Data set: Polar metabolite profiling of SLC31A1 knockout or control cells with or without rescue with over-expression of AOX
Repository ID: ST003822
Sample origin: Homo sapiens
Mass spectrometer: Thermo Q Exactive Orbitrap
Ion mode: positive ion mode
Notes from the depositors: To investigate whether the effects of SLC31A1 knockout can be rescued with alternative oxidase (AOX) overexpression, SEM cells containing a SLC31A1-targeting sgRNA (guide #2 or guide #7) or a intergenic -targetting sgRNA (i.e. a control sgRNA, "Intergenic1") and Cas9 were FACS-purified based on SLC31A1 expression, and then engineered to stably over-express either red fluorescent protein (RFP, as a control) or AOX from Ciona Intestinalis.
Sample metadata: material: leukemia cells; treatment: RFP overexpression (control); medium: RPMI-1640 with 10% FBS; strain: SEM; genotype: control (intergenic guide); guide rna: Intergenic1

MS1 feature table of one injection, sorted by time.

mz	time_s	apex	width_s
70.065	846	2.3e5	20
253.096	846	9.4e4	25
138.105	846	9.0e4	25
73.063	846	4.8e4	15
219.109	846	4.3e4	18
74.023	846	3.9e4	23
391.051	846	3.9e4	18
131.129	846	2.8e4	12
160.181	846	2.4e4	32
179.090	848	5.6e4	23
175.147	848	3.1e4	23
222.112	848	3.0e4	311
185.060	848	2.8e4	14
178.036	848	2.7e4	334
295.210	848	2.4e4	166
151.087	848	2.3e4	324
219.083	849	1.6e5	23
207.109	849	1.3e5	22
218.186	849	5.2e4	43
131.107	849	2.5e4	299
124.076	849	2.3e4	104
259.075	849	2.2e4	18
167.104	851	9.1e4	22
185.136	851	7.5e4	23
187.131	851	4.2e4	25
185.139	851	3.5e4	11
175.134	851	2.9e4	26
87.092	851	2.9e4	176
131.101	851	2.6e4	18
96.081	851	2.5e4	118
162.055	851	2.4e4	243
175.096	851	2.4e4	17
166.050	851	2.2e4	8
175.129	852	1.3e5	20
175.180	852	1.0e5	11
185.119	852	7.0e4	25
75.075	852	5.2e4	15
185.134	852	4.9e4	28
290.269	852	3.6e4	268
122.084	852	2.3e4	28
714.805	854	4.6e4	6
521.063	854	4.2e4	17
779.603	854	4.0e4	8
429.063	854	2.4e4	17
115.123	857	1.1e5	479
185.120	857	6.1e4	11
116.107	857	3.5e4	298
228.232	858	3.8e4	444
279.093	858	2.6e4	299
114.111	858	2.5e4	87
212.212	860	6.8e4	327
139.018	860	3.6e4	374
214.180	860	3.6e4	317
193.134	860	2.6e4	313
186.149	860	2.5e4	311
102.055	862	2.9e5	267
531.059	862	4.7e4	36
182.165	865	5.6e4	232
185.165	865	3.7e4	245
526.104	866	8.5e4	36
191.164	866	2.6e4	337
509.076	866	2.5e4	37
828.084	869	3.2e4	51
419.061	871	4.1e4	12
189.135	874	8.2e4	23
185.184	874	2.6e4	256
210.197	876	5.8e4	203
491.065	880	2.8e4	54
714.638	882	2.2e4	11
456.937	883	7.7e4	19
284.196	883	4.5e4	140
175.113	883	3.2e4	14
174.113	885	2.3e4	197
168.066	885	2.2e4	170
193.144	890	3.9e4	415
251.046	890	2.9e4	133
257.933	891	5.9e4	17
262.888	891	2.7e4	28
156.150	894	2.2e4	220
229.199	899	4.2e4	354
504.067	900	2.3e4	17
505.063	902	5.0e4	14
709.786	902	2.7e4	25
710.359	907	2.3e4	20
498.109	908	6.3e4	22
552.101	908	2.8e4	20
193.002	908	2.6e4	113
710.216	908	2.5e4	25
170.118	910	4.0e4	453
798.992	910	2.8e4	36
169.086	910	2.3e4	305
174.998	910	2.3e4	203
300.976	910	2.2e4	179
503.064	911	2.4e4	59
289.248	916	3.0e4	133
141.139	917	9.3e4	474
165.051	919	3.2e4	328
828.084	919	2.8e4	29
186.197	921	6.2e4	321
221.003	921	5.6e4	6
172.133	924	1.0e5	458
241.155	924	4.0e4	420
211.169	924	2.7e4	196
436.340	927	2.7e4	259
261.121	930	2.3e4	186
142.123	933	3.4e4	339
415.008	935	2.4e4	242
710.216	939	2.7e4	14
237.196	942	2.5e4	194
220.925	947	3.2e4	185
160.097	949	2.9e4	334
174.205	949	2.2e4	296
147.055	950	2.6e4	319
227.212	953	2.9e4	240
552.101	961	4.2e4	19
557.053	961	2.8e4	17
184.181	963	1.9e5	366
159.149	963	5.3e4	263
163.033	963	3.9e4	146
192.131	963	3.0e4	327
334.960	972	2.9e4	160
346.981	975	4.7e4	99
371.314	975	3.9e4	417
141.051	976	3.9e4	205
176.103	980	8.4e4	30
234.077	981	6.0e4	267
280.983	983	5.2e4	179
256.984	983	3.7e4	149
277.200	984	2.9e4	327
124.041	989	3.5e4	273
370.981	989	2.5e4	121
233.967	989	2.4e4	78
180.045	990	4.3e4	368
388.992	990	2.3e4	121
352.971	992	3.5e4	144
198.001	994	5.3e4	132
335.944	994	2.7e4	148
182.077	997	1.4e5	278
293.004	997	4.2e4	135
298.993	997	3.2e4	116
353.954	998	3.2e4	113
375.936	1000	9.1e4	144
378.899	1000	6.2e4	123
311.944	1000	3.1e4	115
163.071	1001	1.0e5	30
158.165	1004	2.5e5	95
129.139	1004	1.8e5	101
367.093	1004	3.3e4	12
188.129	1004	2.7e4	200
400.886	1006	4.9e4	194
293.989	1006	2.8e4	96
322.909	1008	5.2e4	188
164.103	1009	6.2e4	47
440.942	1009	4.4e4	31
575.086	1009	2.8e4	30
597.069	1009	2.4e4	28
221.017	1011	6.9e4	163
278.903	1011	3.7e4	132
257.968	1011	2.6e4	121
274.994	1012	8.8e4	161
452.880	1017	7.6e4	89
78.956	1023	2.3e4	126
218.936	1025	2.9e4	116
438.840	1029	5.6e4	56
304.899	1031	3.7e4	149
122.006	1032	4.4e4	155
197.017	1034	9.8e4	130
393.946	1034	7.7e4	107
244.933	1034	4.1e4	163
140.959	1034	3.4e4	81
160.901	1034	2.7e4	37
202.918	1034	2.5e4	51
351.936	1036	1.1e5	115
315.970	1036	7.8e4	81
119.040	1036	4.2e4	96
215.028	1036	2.3e4	96
709.929	1036	2.3e4	26
273.960	1037	5.4e4	79
219.983	1037	3.8e4	26
344.891	1037	3.1e4	44
143.040	1039	1.8e5	137
239.027	1039	4.6e4	143
135.076	1039	4.0e4	31
237.993	1039	3.7e4	31
161.999	1039	2.2e4	102
297.959	1040	8.1e4	81
374.902	1042	2.1e5	67
390.876	1042	3.5e4	84
137.050	1042	3.4e4	75
300.884	1042	2.9e4	40
179.061	1043	5.6e4	76
418.892	1043	4.7e4	67
460.822	1043	2.3e4	26
161.050	1045	1.6e5	109
89.107	1045	1.1e5	115
360.864	1045	2.3e4	34
296.925	1046	1.3e5	39
142.948	1046	6.7e4	199
378.873	1046	5.7e4	14
422.866	1046	4.2e4	40
